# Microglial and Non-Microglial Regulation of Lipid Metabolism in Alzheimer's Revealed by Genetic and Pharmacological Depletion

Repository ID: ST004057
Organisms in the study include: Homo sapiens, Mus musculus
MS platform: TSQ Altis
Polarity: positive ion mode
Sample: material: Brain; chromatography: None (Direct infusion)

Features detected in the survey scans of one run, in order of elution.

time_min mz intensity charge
5.76 706.9 2.1e5 -
5.76 983.8 2.0e5 -
5.76 686.1 1.8e5 -
5.76 660.2 1.8e5 -
5.76 992.5 1.8e5 -
5.78 624.5 2.3e5 -
5.78 620.4 2.3e5 -
5.78 957.1 2.1e5 -
5.78 614.6 2.1e5 -
5.78 649.5 2.0e5 -
5.79 924.2 2.1e5 -
5.79 627.2 2.1e5 -
5.79 906.1 2.0e5 -
5.79 885.2 2.0e5 -
5.80 618.9 2.3e5 -
5.80 615.4 2.3e5 -
5.80 745.2 2.0e5 -
5.80 620.0 1.9e5 -
5.80 719.2 1.7e5 -
5.80 639.7 1.6e5 -
5.82 623.7 2.3e5 -
5.82 721.1 2.2e5 -
5.82 662.3 2.1e5 -
5.82 904.0 2.1e5 -
5.82 940.0 1.8e5 -
5.83 644.8 2.4e5 -
5.83 635.0 2.3e5 -
5.83 956.0 2.1e5 -
5.83 926.9 1.7e5 -
5.85 957.5 2.3e5 -
5.85 952.1 2.3e5 -
5.85 646.9 2.3e5 -
5.85 618.2 2.1e5 -
5.85 613.8 2.1e5 -
5.85 718.8 2.0e5 -
5.85 878.2 1.9e5 -
5.85 661.5 1.9e5 -
5.85 612.8 1.8e5 -
5.85 993.1 1.7e5 -
5.85 719.8 1.6e5 -
